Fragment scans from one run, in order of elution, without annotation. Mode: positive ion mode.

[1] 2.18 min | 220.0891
135.9270 = 245
149.0340 = 2839
151.1510 = 1002
160.9810 = 249
163.1370 = 342
164.1780 = 386
165.0681 = 1000
174.7880 = 215
177.0901 = 10000
178.1680 = 1072
179.0371 = 312
192.1270 = 1020
202.0871 = 594

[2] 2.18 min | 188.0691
76.0020 = 664
81.0080 = 406
97.9460 = 470
104.1350 = 424
106.0480 = 1177
114.9021 = 485
122.1661 = 955
128.1400 = 343
129.0100 = 496
132.1200 = 570
140.0210 = 873
141.1140 = 1150
142.0260 = 576
143.9830 = 646
146.1931 = 1816
156.9530 = 585
158.1181 = 689
159.0940 = 1903
160.0801 = 10000
161.0590 = 1204
170.0341 = 6689
170.9601 = 1037

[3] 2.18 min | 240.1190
84.0251 = 1454
108.0001 = 4619
109.0590 = 493
130.0201 = 2666
149.0061 = 3745
150.0101 = 742
166.0311 = 443
168.2130 = 612
179.0370 = 592
179.9511 = 453
194.1390 = 1244
195.0841 = 1704
196.0850 = 1323
197.0661 = 1433
198.0091 = 443
211.1121 = 1853
212.0661 = 2886
213.0971 = 1184
221.1821 = 882
222.0881 = 2585
223.1351 = 10000
224.1161 = 615

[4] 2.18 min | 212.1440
84.0091 = 2178
96.0321 = 1182
97.0100 = 6851
108.0130 = 1026
122.0351 = 989
126.0541 = 1559
128.0331 = 1217
129.1441 = 1572
138.0090 = 1865
140.0790 = 1051
153.9801 = 962
156.0211 = 3596
164.0741 = 1666
165.0581 = 4272
166.0510 = 2786
168.1170 = 2056
170.0710 = 1066
182.0740 = 10000
183.1181 = 1769
193.1611 = 1119
194.1571 = 7246
195.0811 = 4224

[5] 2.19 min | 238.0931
109.0891 = 645
112.0320 = 1534
164.1560 = 1755
167.1071 = 798
167.9870 = 886
178.0910 = 6030
179.0411 = 4871
180.0891 = 865
182.0400 = 3354
190.1821 = 928
192.0721 = 5537
193.1621 = 2603
194.0861 = 826
194.9601 = 1095
196.0190 = 2456
197.0881 = 2959
208.1051 = 4214
210.0091 = 10000
211.1001 = 2920
220.1071 = 8350
221.0611 = 2629
222.0550 = 693

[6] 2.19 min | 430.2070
286.1110 = 1031
297.0941 = 294
315.1261 = 2368
316.0150 = 235
342.9841 = 684
352.2010 = 366
364.1670 = 10000
365.2421 = 660
370.1620 = 277
376.1610 = 1027
376.8541 = 316
382.0701 = 273
384.0991 = 244
393.2621 = 341
394.1861 = 5405
395.1991 = 580
400.1871 = 304
401.1371 = 315
402.0830 = 385
411.1941 = 682
412.1630 = 8354
413.1711 = 1353

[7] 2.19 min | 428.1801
220.1740 = 330
282.0170 = 328
284.2161 = 1136
285.1481 = 601
296.2010 = 350
301.9911 = 448
313.0721 = 511
314.0970 = 457
354.2021 = 373
362.0721 = 1842
362.9670 = 441
381.0280 = 778
383.0181 = 418
384.1021 = 474
392.0960 = 1019
393.0691 = 866
399.1031 = 333
400.1301 = 558
401.1971 = 764
410.0981 = 10000
411.0670 = 3616
412.0021 = 350

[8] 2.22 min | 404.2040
260.1221 = 1208
289.0930 = 212
337.1001 = 486
338.1490 = 5459
339.0141 = 543
344.0990 = 238
350.2250 = 403
357.0831 = 276
358.2551 = 288
359.1041 = 261
361.1081 = 244
367.3121 = 345
368.1600 = 10000
369.1490 = 599
373.0881 = 236
377.0591 = 402
385.1151 = 703
386.2081 = 8408
387.0650 = 1080

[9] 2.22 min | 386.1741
194.2181 = 207
244.0310 = 248
251.9961 = 211
305.2321 = 584
321.2061 = 250
323.0840 = 1534
332.1861 = 523
333.0871 = 1555
334.0840 = 572
338.1860 = 4648
339.1110 = 1033
350.1581 = 4534
351.1371 = 1461
358.2450 = 713
367.2601 = 212
368.2050 = 10000
369.0551 = 2113
369.9301 = 390

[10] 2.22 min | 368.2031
126.1031 = 383
178.1190 = 1193
193.1490 = 403
194.1051 = 367
201.0920 = 1318
204.2020 = 350
221.1591 = 5728
222.0921 = 598
238.2311 = 869
240.1481 = 1229
241.1231 = 467
244.0610 = 390
255.1121 = 4050
305.1041 = 853
322.2661 = 1986
323.0471 = 458
332.2031 = 474
333.1340 = 3809
334.1371 = 462
350.1251 = 10000
351.1901 = 4749
352.1041 = 547

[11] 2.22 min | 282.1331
121.0681 = 8218
122.0321 = 788
138.0600 = 344
143.9871 = 1252
150.0861 = 2166
161.9801 = 2849
163.0271 = 352
222.1561 = 339
234.1701 = 473
235.0811 = 426
236.0911 = 1208
237.1100 = 455
238.1261 = 379
239.1661 = 374
245.9981 = 368
251.1170 = 579
252.0861 = 341
253.1071 = 2698
254.0871 = 1337
263.0901 = 1155
264.1381 = 10000
265.1010 = 2062

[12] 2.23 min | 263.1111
109.0431 = 5615
110.1151 = 788
111.1150 = 2588
121.0841 = 1947
125.1460 = 2340
137.0881 = 576
138.0661 = 4622
138.9870 = 604
143.9461 = 914
153.1170 = 2020
166.0791 = 2805
166.9770 = 594
179.0851 = 1993
195.0100 = 927
207.1420 = 2257
218.1691 = 2639
228.0910 = 714
234.2571 = 1055
235.1411 = 10000
236.1160 = 3184
244.1641 = 688
246.0901 = 1367

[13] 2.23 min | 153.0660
70.0581 = 3804
82.0461 = 1970
84.1061 = 6455
85.0741 = 391
86.1030 = 205
97.0140 = 562
97.9311 = 239
108.0711 = 338
111.0281 = 223
124.0890 = 1110
125.0961 = 10000
126.0620 = 330
133.9950 = 309
135.0100 = 704
136.0221 = 880

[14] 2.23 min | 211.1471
72.0611 = 521
82.1131 = 240
84.0321 = 1648
85.0590 = 278
99.0980 = 654
112.1231 = 706
127.0781 = 4951
138.1610 = 247
141.0790 = 556
150.1281 = 261
155.0131 = 733
166.1340 = 418
168.1391 = 268
169.0751 = 759
180.1441 = 206
182.0750 = 548
183.1661 = 10000
191.9861 = 546
193.0891 = 283

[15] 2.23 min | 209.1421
70.0561 = 2087
84.0381 = 1746
101.0171 = 485
108.0670 = 374
112.0901 = 378
122.0880 = 346
125.1231 = 5786
125.9900 = 322
150.0320 = 707
152.0821 = 418
153.0230 = 498
162.0650 = 651
163.1221 = 760
164.0831 = 1188
166.0470 = 349
167.0200 = 818
180.1511 = 2325
181.1091 = 10000
182.0151 = 1361
190.0251 = 633
191.1231 = 2115
192.1340 = 1050

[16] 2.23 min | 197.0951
67.9441 = 543
84.0270 = 251
86.0570 = 10000
86.8660 = 226
137.0110 = 206
151.0891 = 1136
169.1471 = 580
178.0430 = 400
179.0431 = 1007
179.9960 = 268

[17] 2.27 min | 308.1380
97.0690 = 1058
143.0171 = 966
143.9821 = 1514
165.0351 = 1072
184.0861 = 1473
193.2001 = 657
202.0291 = 1225
214.0731 = 2434
232.0870 = 1646
242.0401 = 1006
244.0921 = 734
259.3130 = 673
260.1711 = 10000
261.1121 = 2212
262.1341 = 4756
262.9720 = 1082
263.9720 = 655
279.1060 = 974
280.0681 = 1565
281.0830 = 957
290.0970 = 3743
291.0610 = 1459

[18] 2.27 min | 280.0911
121.0901 = 1743
136.1411 = 3738
145.0741 = 1307
148.0851 = 9199
148.9711 = 1421
156.0840 = 2920
160.0341 = 10000
160.9540 = 1461
172.0311 = 1394
177.9961 = 2100
184.0051 = 2030
197.9291 = 1400
202.0531 = 3799
220.0270 = 2683
226.1380 = 1547
233.0621 = 2013
234.1100 = 2004
244.0560 = 1986
251.1161 = 2495
252.0771 = 2020
262.1271 = 9858
263.0821 = 2197

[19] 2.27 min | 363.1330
195.1651 = 884
218.2561 = 398
219.1470 = 795
236.0870 = 679
277.1781 = 399
285.1411 = 352
296.0721 = 372
297.1441 = 9521
298.1841 = 345
302.0871 = 379
315.1761 = 749
316.1920 = 344
320.0640 = 515
326.2291 = 398
327.1421 = 1288
327.9580 = 471
334.2110 = 578
335.1871 = 1204
336.1851 = 432
344.1050 = 2991
345.1601 = 10000
346.1050 = 2191

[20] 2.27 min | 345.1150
195.1580 = 857
247.1020 = 226
297.1041 = 10000
297.9411 = 1032
299.0301 = 298
309.0991 = 424
316.1761 = 456
317.2121 = 622
326.0990 = 823
327.1300 = 2722
328.0171 = 608

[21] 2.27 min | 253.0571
138.0641 = 1454
163.0531 = 2399
164.0941 = 1356
189.0800 = 1248
192.0710 = 1493
193.1200 = 2280
195.0810 = 2888
205.0381 = 1282
206.0651 = 3743
207.1281 = 2932
208.1681 = 2245
209.1971 = 1327
210.1320 = 4758
211.0711 = 2581
217.0640 = 1664
223.0621 = 3120
224.0661 = 5537
225.1431 = 3240
226.1071 = 1837
234.0611 = 6514
235.1171 = 10000
236.0701 = 5620

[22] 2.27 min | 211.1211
86.0291 = 787
97.0981 = 231
98.1101 = 894
125.0910 = 323
126.9601 = 360
141.0931 = 2427
150.9680 = 248
155.0161 = 323
164.0671 = 2910
165.1171 = 5137
166.0631 = 1843
167.0821 = 219
167.9990 = 305
169.0421 = 495
181.0431 = 287
182.0751 = 3928
183.1551 = 10000
183.9501 = 833
192.1461 = 2754
193.1741 = 1865
193.9710 = 690

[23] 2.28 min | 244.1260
97.0331 = 3118
112.0611 = 663
141.0121 = 906
142.0851 = 428
143.0621 = 1974
150.1140 = 1562
168.1191 = 859
168.9911 = 612
180.0101 = 579
186.0810 = 470
188.1140 = 473
196.1201 = 8691
197.2011 = 1223
198.1450 = 10000
199.0691 = 1206
203.0321 = 482
208.9860 = 1602
215.1311 = 1667
216.1191 = 3250
217.0500 = 3699
226.0501 = 2959
227.0231 = 1620

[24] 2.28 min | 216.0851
71.9600 = 1902
84.0391 = 5366
86.0650 = 692
96.0551 = 590
97.9890 = 595
120.0931 = 6250
121.1221 = 681
126.0270 = 555
131.0200 = 1138
136.1251 = 10000
137.0650 = 547
141.1371 = 661
144.0171 = 689
156.0390 = 1243
169.0680 = 1053
170.1110 = 2712
180.0990 = 591
187.1080 = 7104
188.0131 = 3137
189.1211 = 825
198.1050 = 5322
199.0570 = 839

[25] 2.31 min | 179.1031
70.0791 = 9951
82.1031 = 10000
110.0480 = 439
119.0780 = 1990
134.1390 = 4182
134.9790 = 636
136.1011 = 387
137.0580 = 518
148.1200 = 1317
149.9911 = 5186
150.9980 = 1365
152.0740 = 1288
160.1340 = 570
160.9180 = 598
161.8670 = 1057
167.1860 = 836

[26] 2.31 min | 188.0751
87.0670 = 671
98.0100 = 1207
103.1430 = 646
110.8900 = 825
122.1330 = 923
130.9510 = 958
141.9920 = 1130
146.0271 = 2502
151.0981 = 482
158.0910 = 453
160.0291 = 10000
169.9260 = 2246
171.1710 = 587

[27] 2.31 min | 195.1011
70.0821 = 1210
97.0421 = 963
98.0331 = 1556
125.0921 = 2402
166.1411 = 5435
167.1251 = 10000
168.0810 = 590
176.1550 = 253
177.1010 = 325

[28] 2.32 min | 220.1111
79.9840 = 278
148.9861 = 3220
151.0101 = 3862
162.0660 = 735
163.1240 = 407
164.1301 = 1217
173.0090 = 774
175.1840 = 252
176.0880 = 676
177.1190 = 10000
178.1250 = 645
188.9580 = 218
190.0070 = 503
191.1310 = 672
192.0260 = 2325
192.9090 = 551
202.0281 = 475

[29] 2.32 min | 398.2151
287.2131 = 488
350.1560 = 10000
351.1641 = 1055
362.1411 = 1107
380.1760 = 2703
381.1591 = 296

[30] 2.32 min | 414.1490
270.1630 = 602
294.1480 = 239
299.1141 = 642
301.2411 = 212
325.0511 = 498
336.0630 = 310
348.1740 = 1316
348.9320 = 318
350.0130 = 215
354.3091 = 256
361.2240 = 314
366.1210 = 375
367.1190 = 393
368.1011 = 351
369.0221 = 306
378.0970 = 1670
379.1251 = 407
396.1431 = 10000
397.1381 = 1833

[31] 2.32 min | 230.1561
86.0710 = 5122
98.0791 = 6631
110.0541 = 1779
113.0131 = 896
122.0010 = 920
128.0951 = 2108
142.0411 = 845
148.0531 = 1295
152.0290 = 1498
153.0820 = 789
162.1681 = 774
166.1721 = 787
170.0910 = 4224
171.1091 = 1149
174.0630 = 1208
184.1281 = 1190
187.0661 = 1356
194.0890 = 2384
200.1711 = 892
202.2041 = 3430
212.1561 = 10000
213.1200 = 2379

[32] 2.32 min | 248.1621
86.0881 = 240
112.0381 = 988
136.0531 = 978
202.1351 = 2294
203.0950 = 649
230.1851 = 10000
231.0980 = 1014

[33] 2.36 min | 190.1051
120.1611 = 342
121.9570 = 208
133.1200 = 361
134.1241 = 605
143.9020 = 318
145.0610 = 764
146.0610 = 388
147.0691 = 2345
148.0570 = 899
159.9851 = 581
161.0491 = 1763
162.0881 = 10000
162.9721 = 1749
172.0591 = 1560
173.0240 = 512
173.9900 = 230
175.9610 = 207

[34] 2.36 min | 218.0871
134.9990 = 723
137.0751 = 764
148.0561 = 713
149.0900 = 1517
153.9630 = 718
160.1021 = 667
160.9950 = 795
162.0780 = 712
170.9791 = 683
172.0611 = 3196
173.0620 = 646
174.0061 = 1526
175.0991 = 1670
176.1410 = 1047
187.0820 = 860
188.0611 = 1639
189.1001 = 9824
190.1011 = 10000
190.9760 = 717
199.0201 = 2705
200.1371 = 8550
201.2471 = 803

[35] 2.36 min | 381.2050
195.1451 = 3967
196.1431 = 4978
197.0550 = 791
237.1450 = 1331
291.1691 = 2214
292.1261 = 865
306.1400 = 2081
307.1501 = 9258
308.0471 = 1919
315.1481 = 3555
316.1291 = 1202
321.2340 = 2174
322.1701 = 1133
333.1420 = 1420
334.1081 = 866
345.1570 = 4478
346.1560 = 1512
351.1781 = 1335
354.1470 = 1273
363.1560 = 10000
364.1431 = 5728
365.1331 = 919

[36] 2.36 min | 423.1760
250.1011 = 1688
251.0970 = 367
256.1250 = 283
279.0550 = 620
324.0350 = 235
357.1081 = 2695
358.1451 = 503
362.3321 = 217
369.1610 = 312
374.1301 = 382
375.1471 = 312
376.1761 = 262
378.2141 = 427
380.1251 = 470
386.1680 = 310
387.1781 = 10000
388.1060 = 1254
396.1671 = 291
404.1521 = 1340
405.1581 = 4167
406.1551 = 2255
407.0881 = 218

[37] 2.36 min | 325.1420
167.0531 = 395
194.0441 = 473
197.1361 = 540
211.0681 = 3596
212.0731 = 1875
228.1601 = 6421
229.1461 = 404
229.9971 = 446
240.1321 = 5820
254.1091 = 1193
255.0911 = 1517
268.0480 = 1219
269.0630 = 2461
279.2380 = 418
280.0951 = 934
281.2920 = 370
288.2081 = 396
297.1430 = 10000
298.0840 = 3003
305.9410 = 371
307.0731 = 966
308.0121 = 1265

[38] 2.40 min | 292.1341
97.0261 = 1410
120.0671 = 558
143.0860 = 900
176.0441 = 457
198.0791 = 1254
199.0231 = 448
210.0791 = 536
216.1571 = 1808
226.0721 = 712
227.1111 = 500
228.1031 = 903
232.1231 = 493
244.1010 = 10000
245.0771 = 1262
246.1441 = 6934
247.1030 = 1220
262.1251 = 497
263.1601 = 462
264.1311 = 701
273.1051 = 952
274.1431 = 1833
275.0861 = 551

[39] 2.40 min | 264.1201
105.0811 = 1316
120.0920 = 6377
129.0991 = 1344
132.0981 = 10000
134.1621 = 2795
144.0941 = 8696
145.0901 = 1310
150.0790 = 1534
156.0071 = 3547
168.1451 = 2864
174.1020 = 1488
186.0210 = 5039
204.0740 = 2281
210.1981 = 1592
217.2031 = 1466
218.0120 = 1257
219.0860 = 1760
228.0281 = 3965
235.0931 = 1262
245.0181 = 1373
246.1110 = 9731
246.9820 = 5454

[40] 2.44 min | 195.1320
70.0801 = 1274
125.1281 = 2498
166.1661 = 4954
167.0970 = 10000
168.0601 = 480
177.1131 = 229

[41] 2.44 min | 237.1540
112.1290 = 318
140.1311 = 230
166.0801 = 287
194.1761 = 10000
195.1160 = 1633
209.1491 = 1379
220.0941 = 407

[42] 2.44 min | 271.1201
163.0781 = 2069
175.0271 = 2155
181.0591 = 8052
182.0181 = 1980
189.1390 = 1609
193.1421 = 811
199.0651 = 823
200.1021 = 859
205.1341 = 844
209.1081 = 954
211.0951 = 1053
217.1941 = 7139
218.1371 = 995
224.1510 = 1061
225.1301 = 1736
227.0301 = 1196
235.1321 = 5356
242.0921 = 1155
243.1251 = 1349
252.1711 = 1956
253.1231 = 10000
254.0710 = 5562

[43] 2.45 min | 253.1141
140.1000 = 642
145.1580 = 409
163.1781 = 496
164.8540 = 425
175.0821 = 735
189.0811 = 821
190.1261 = 584
190.9931 = 779
193.0480 = 1132
194.1751 = 426
195.1931 = 423
199.1140 = 411
209.1641 = 413
217.1391 = 7852
218.0221 = 2003
222.9891 = 802
224.0561 = 1176
225.1260 = 654
226.0741 = 724
234.1140 = 430
235.1221 = 10000
236.1170 = 2886

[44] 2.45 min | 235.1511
130.1030 = 382
136.0350 = 350
161.0591 = 573
163.1110 = 268
165.0861 = 318
166.0450 = 383
175.1471 = 1356
177.8981 = 341
180.1511 = 420
181.0991 = 208
189.0810 = 1632
190.0611 = 742
191.2411 = 298
199.0701 = 350
205.0150 = 446
207.2030 = 1366
208.1491 = 900
217.1030 = 10000
218.1030 = 2391

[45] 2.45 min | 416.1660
272.1970 = 587
301.0981 = 285
349.0751 = 570
350.1761 = 1350
361.0040 = 213
379.1871 = 557
380.2260 = 914
386.1841 = 220
387.2090 = 224
397.1251 = 1918
398.1911 = 10000
399.1300 = 997
399.9041 = 204

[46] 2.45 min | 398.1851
253.0551 = 231
283.0950 = 233
287.1251 = 396
295.1840 = 262
308.0431 = 1222
308.9651 = 204
349.2161 = 776
350.2180 = 10000
351.1930 = 998
362.1940 = 1222
363.0750 = 225
368.0900 = 475
379.1871 = 782
380.1550 = 3721
381.1100 = 632

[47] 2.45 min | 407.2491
154.9721 = 553
168.1400 = 4861
169.0761 = 770
179.1260 = 547
196.1531 = 10000
197.1910 = 328
212.0820 = 4133
224.0491 = 9067
225.0751 = 1368
234.1810 = 365
240.8291 = 256
269.1680 = 1418
293.0600 = 461
330.0090 = 222
338.1781 = 4160
339.1660 = 776
348.9740 = 384
362.1370 = 550
382.1310 = 328
389.1721 = 2307
390.1591 = 3135
391.0460 = 220

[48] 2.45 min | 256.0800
97.0331 = 2289
99.0401 = 361
114.0810 = 423
127.0441 = 4094
130.0621 = 2030
142.0361 = 2479
155.1381 = 226
179.9921 = 256
196.1801 = 220
201.0121 = 212
208.0630 = 296
210.0871 = 433
212.1411 = 377
220.1381 = 325
226.0721 = 9585
227.0321 = 820
228.1050 = 829
237.1711 = 922
238.0641 = 10000
238.9821 = 527

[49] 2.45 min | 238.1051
81.0030 = 565
84.0810 = 440
97.0571 = 2030
98.0651 = 207
109.0581 = 6016
110.0111 = 313
114.0450 = 212
130.0471 = 923
142.0461 = 750
154.0101 = 591
164.0971 = 3494
192.0710 = 10000
192.9981 = 1062
210.0911 = 2537
211.1271 = 229
220.0901 = 379
220.9881 = 219

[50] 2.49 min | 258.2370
81.1051 = 208
97.0591 = 2211
112.0681 = 617
120.1101 = 345
143.0911 = 2048
154.0691 = 413
156.0881 = 319
164.1811 = 1448
166.0480 = 219
168.0821 = 300
175.1291 = 248
182.1711 = 1375
184.1081 = 685
194.1541 = 447
202.1160 = 604
203.1031 = 557
210.2321 = 8608
212.2061 = 10000
213.1371 = 434
230.1610 = 658
231.1521 = 1600
240.1391 = 392

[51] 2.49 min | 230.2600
85.0691 = 648
86.1141 = 6562
98.1251 = 9360
99.0881 = 901
100.1131 = 1149
110.0801 = 2512
113.0921 = 673
122.1231 = 749
126.0421 = 724
127.0421 = 1044
128.0961 = 2150
140.1111 = 866
152.1141 = 2830
153.0950 = 754
158.1021 = 885
170.1331 = 4690
174.0631 = 1046
183.0981 = 1013
194.1431 = 2369
202.1481 = 794
212.0831 = 10000
213.0541 = 1085

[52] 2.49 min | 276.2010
132.1731 = 1260
144.1481 = 407
230.2520 = 3357
248.2240 = 2922
258.1731 = 10000

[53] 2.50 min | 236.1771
121.9661 = 1237
134.1461 = 1130
135.9940 = 562
146.0461 = 1233
151.9100 = 506
160.0360 = 1213
162.0201 = 10000
162.9441 = 2634
164.1891 = 606
171.9551 = 875
173.9750 = 455
176.1891 = 1984
189.0731 = 770
190.0940 = 1151
194.1041 = 1705
199.9951 = 2455
204.0831 = 461
208.0990 = 1302
209.2110 = 1154
217.1320 = 1237
218.1050 = 2096
219.0181 = 514

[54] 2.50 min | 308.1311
97.0601 = 1068
144.1530 = 1536
145.0571 = 1649
159.0540 = 1120
165.0761 = 1288
184.0361 = 1135
195.1171 = 3547
202.1581 = 2212
214.1461 = 2246
217.0501 = 2050
218.1261 = 1256
232.0871 = 1154
260.0930 = 10000
261.1120 = 2441
262.0891 = 5884
263.0831 = 1020
265.1380 = 1204
279.1320 = 1394
280.1171 = 2096
289.2021 = 2000
290.1291 = 4915
291.1261 = 2349

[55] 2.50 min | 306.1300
145.1150 = 4756
195.1951 = 6919
202.1181 = 3865
208.9981 = 1152
216.1771 = 1205
217.0640 = 5479
237.2330 = 1428
246.0830 = 1604
247.2030 = 2428
248.1690 = 1902
257.9871 = 1592
260.0921 = 2469
261.1041 = 3164
262.1310 = 2025
265.1180 = 1199
270.2201 = 1677
276.1490 = 1892
277.1861 = 1753
278.0840 = 2739
279.2310 = 2150
288.1011 = 10000
289.1311 = 7739

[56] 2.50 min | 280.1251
107.0820 = 2830
121.1301 = 1591
136.0651 = 4263
148.0370 = 10000
149.0091 = 3481
150.0390 = 2457
160.0771 = 9971
172.0330 = 2244
174.1180 = 1881
178.0180 = 2129
184.0820 = 1636
190.1520 = 2094
202.2331 = 2539
209.1180 = 3489
220.0390 = 2769
233.1200 = 1605
234.1731 = 1608
244.1331 = 2834
249.0830 = 1664
252.1921 = 2559
262.1041 = 9619
263.1801 = 2964

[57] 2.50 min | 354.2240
115.0751 = 347
169.1080 = 229
172.0741 = 564
226.1111 = 726
257.0930 = 417
281.1241 = 293
283.1161 = 388
308.1470 = 437
309.1530 = 1768
311.1871 = 311
325.3600 = 325
326.1561 = 6123
327.1651 = 937
336.1511 = 10000
337.1251 = 1381

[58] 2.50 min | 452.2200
254.1481 = 1072
308.1841 = 1372
311.1641 = 1106
338.2141 = 1072
339.2390 = 1381
354.1660 = 2030
380.2471 = 1132
382.1131 = 1621
404.1090 = 1858
405.1031 = 1169
406.2321 = 1068
408.2381 = 2094
416.1991 = 2255
417.1991 = 1272
423.2021 = 1906
424.1801 = 2318
425.1710 = 3164
433.2550 = 6694
434.2050 = 10000
435.1711 = 8535
436.0591 = 1144
444.1801 = 1036

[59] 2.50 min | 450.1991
248.1230 = 6240
251.0881 = 1015
279.0920 = 1755
309.0321 = 1179
337.2281 = 1171
366.1291 = 1008
380.1171 = 1023
382.1450 = 1155
384.1110 = 1417
390.2170 = 1075
402.1281 = 2042
403.3591 = 1198
406.2701 = 909
407.2240 = 1042
414.1641 = 1996
415.1081 = 2590
422.2900 = 2402
423.3081 = 2494
432.2090 = 9199
433.1741 = 10000
434.1801 = 2217
441.3441 = 1150

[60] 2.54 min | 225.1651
84.0991 = 1360
85.0541 = 633
86.1041 = 824
112.1211 = 630
113.0971 = 1387
141.1001 = 2310
152.1791 = 235
169.1091 = 2366
180.1291 = 402
197.2031 = 10000
198.1460 = 807

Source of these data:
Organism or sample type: Trichophyton erinacei
Acquired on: Orbitrap Fusion
Strain: IMI 101051
Material: culture broth extract
Extract: HP-20 resin, acetone eluate
Medium: Sabouraud dextrose broth
Data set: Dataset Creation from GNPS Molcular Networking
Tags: Hedgehog, Trichophyton, Benzylpenicillin
